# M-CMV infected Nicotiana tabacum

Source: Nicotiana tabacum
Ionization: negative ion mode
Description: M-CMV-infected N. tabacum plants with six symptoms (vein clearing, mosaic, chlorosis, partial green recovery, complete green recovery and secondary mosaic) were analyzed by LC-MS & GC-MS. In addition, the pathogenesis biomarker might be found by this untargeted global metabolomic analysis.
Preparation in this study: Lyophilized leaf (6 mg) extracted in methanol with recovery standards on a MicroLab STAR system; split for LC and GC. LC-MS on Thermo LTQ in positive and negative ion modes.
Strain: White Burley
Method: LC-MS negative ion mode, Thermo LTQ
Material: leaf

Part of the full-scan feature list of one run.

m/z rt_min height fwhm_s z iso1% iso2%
623.5 3.46 2.6e3 2 - - -
598.1 3.46 1.5e3 2 1 39 -
176.2 3.46 1.1e3 3 - - -
393.3 3.46 9.6e2 2 - - -
522.3 3.46 9.0e2 5 - - -
836.6 3.46 8.7e2 3 - - -
334.2 3.46 8.3e2 6 - - -
491.4 3.46 7.9e2 6 - - -
82.2 3.46 7.3e2 15 - - -
286.4 3.46 7.1e2 4 - - -
454.3 3.47 5.8e3 2 - - -
837.3 3.47 3.3e3 2 1 47 21
814.2 3.47 1.0e3 4 - - -
627.6 3.47 1.0e3 4 - - -
523.3 3.47 7.8e2 5 - - -
419.3 3.48 5.3e3 2 1 26 -
373.0 3.48 1.1e3 4 - - -
403.1 3.48 9.9e2 6 - - -
477.3 3.48 9.9e2 2 - - -
404.3 3.48 8.3e2 3 - - -
513.2 3.48 8.2e2 3 - - -
331.2 3.48 8.0e2 3 - - -
501.0 3.48 7.5e2 12 - - -
954.2 3.49 1.5e3 3 1 65 -
760.0 3.49 1.3e3 4 1 57 -
402.2 3.49 1.0e3 6 - - -
554.7 3.49 8.3e2 6 - - -
485.2 3.49 7.9e2 2 - - -
252.1 3.50 1.5e3 3 - - -
560.3 3.50 1.1e3 3 1 42 -
330.2 3.50 8.6e2 3 - - -
515.5 3.50 7.9e2 4 - - -
142.1 3.50 6.3e3 2 - - -
355.1 3.50 2.3e3 2 - - -
549.3 3.50 1.9e3 3 1 40 30
578.7 3.50 1.7e3 5 1 48 -
516.6 3.50 1.6e3 3 - - -
315.2 3.50 1.5e3 4 - - -
518.5 3.50 1.3e3 3 - - -
514.4 3.50 1.2e3 2 - - -
525.3 3.50 1.1e3 3 - - -
381.2 3.50 9.6e2 4 - - -
313.1 3.50 9.5e2 7 - - -
427.2 3.50 8.1e2 9 - - -
359.1 3.50 8.0e2 6 - - -
710.5 3.50 7.8e2 9 - - -
709.4 3.50 7.6e2 5 - - -
395.3 3.50 7.2e2 10 - - -
517.4 3.51 2.4e3 2 - - -
236.6 3.51 2.0e3 11 - - -
272.9 3.51 1.3e3 10 - - -
316.9 3.51 9.0e2 6 - - -
305.2 3.51 8.4e2 10 - - -
390.2 3.51 7.6e2 8 - - -
601.1 3.52 2.9e3 3 1 33 29
307.2 3.52 1.4e3 8 - - -
295.3 3.52 1.3e3 3 - - -
364.3 3.52 1.1e3 3 - - -
565.2 3.52 1.1e3 2 - - -
388.8 3.52 9.2e2 15 - - -
602.7 3.52 7.8e2 4 - - -
266.6 3.53 1.5e3 7 - - -
235.1 3.53 8.9e2 20 - - -
309.3 3.53 8.7e2 3 - - -
327.2 3.53 8.3e2 10 - - -
373.2 3.53 8.1e2 5 - - -
466.5 3.53 7.0e2 6 - - -
365.3 3.54 1.8e3 3 - - -
505.4 3.54 1.4e3 2 - - -
206.3 3.54 1.2e3 8 - - -
450.9 3.54 9.7e2 5 - - -
372.5 3.54 9.4e2 5 - - -
648.2 3.54 9.3e2 5 - - -
298.3 3.54 7.8e2 10 - - -
669.4 3.54 7.7e2 3 - - -
684.7 3.54 7.6e2 3 - - -
144.1 3.55 4.2e3 16 - - -
120.2 3.55 2.9e3 6 - - -
444.3 3.55 1.5e3 4 - - -
486.3 3.55 9.7e2 10 - - -
312.6 3.55 7.8e2 6 - - -
564.3 3.55 7.5e2 3 - - -
615.4 3.55 7.2e2 8 - - -
418.3 3.55 7.1e2 8 - - -
154.1 3.55 2.7e3 2 - - -
328.4 3.55 1.7e3 3 - - -
442.4 3.55 1.3e3 2 - - -
321.3 3.55 1.2e3 2 - - -
383.2 3.55 1.2e3 5 - - -
335.1 3.55 8.7e2 13 - - -
526.4 3.55 8.2e2 3 - - -
337.2 3.55 8.1e2 12 - - -
400.4 3.55 8.1e2 3 - - -
428.4 3.55 7.9e2 4 - - -
557.3 3.55 7.1e2 6 - - -
451.3 3.56 1.5e3 3 - - -
598.3 3.56 1.2e3 3 - - -
378.2 3.56 1.1e3 2 - - -
400.8 3.56 9.9e2 5 - - -
820.3 3.56 9.4e2 5 - - -
